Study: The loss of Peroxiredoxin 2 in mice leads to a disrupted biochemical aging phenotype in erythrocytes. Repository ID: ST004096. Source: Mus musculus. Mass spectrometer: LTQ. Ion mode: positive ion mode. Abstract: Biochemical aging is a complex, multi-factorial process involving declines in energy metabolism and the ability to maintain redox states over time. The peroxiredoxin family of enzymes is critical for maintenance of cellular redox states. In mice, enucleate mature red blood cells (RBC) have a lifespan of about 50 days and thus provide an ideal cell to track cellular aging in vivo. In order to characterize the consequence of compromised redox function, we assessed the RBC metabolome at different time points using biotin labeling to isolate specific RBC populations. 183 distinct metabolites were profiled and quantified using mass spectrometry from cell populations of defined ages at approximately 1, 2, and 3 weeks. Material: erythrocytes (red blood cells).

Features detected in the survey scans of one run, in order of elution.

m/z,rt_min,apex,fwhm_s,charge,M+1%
136.2,6.38,4.4e4,23,-,-
309.0,6.38,3.7e4,10,-,-
146.1,6.38,2.2e4,28,-,-
141.2,6.38,2.0e4,33,-,-
228.1,6.38,1.8e4,12,-,-
144.2,6.38,1.5e4,42,-,-
468.9,6.38,1.4e4,9,-,-
261.1,6.38,1.4e4,4,-,-
231.1,6.38,2.5e4,12,-,-
482.8,6.38,1.3e4,13,-,-
379.0,6.38,7.7e3,7,-,-
538.5,6.38,7.7e3,2,-,-
358.3,6.38,7.7e3,9,-,-
442.1,6.38,6.7e3,9,-,-
388.6,6.38,6.7e3,7,-,-
526.2,6.39,2.5e4,3,-,-
352.9,6.39,1.1e4,5,-,-
373.4,6.39,8.8e3,3,-,-
495.4,6.39,8.1e3,3,-,-
380.9,6.39,6.8e3,2,-,-
183.1,6.40,3.5e4,35,-,-
410.2,6.40,3.1e4,7,-,-
336.3,6.40,2.9e4,8,-,-
363.4,6.40,2.0e4,2,-,-
216.1,6.40,2.2e4,34,-,-
128.2,6.40,1.5e4,28,-,-
606.8,6.40,6.5e3,4,-,-
266.0,6.41,1.3e4,10,-,-
381.3,6.41,9.1e3,3,-,-
428.2,6.41,6.5e3,4,-,-
411.0,6.42,5.5e4,4,-,-
347.2,6.42,8.7e3,2,-,-
350.7,6.42,7.6e3,4,-,-
213.1,6.43,2.5e4,27,-,-
440.2,6.43,1.1e4,5,-,-
162.1,6.43,2.4e4,29,-,-
340.0,6.43,1.1e4,6,-,-
804.5,6.43,1.0e4,9,-,-
416.6,6.43,9.7e3,3,-,-
356.6,6.43,9.3e3,3,-,-
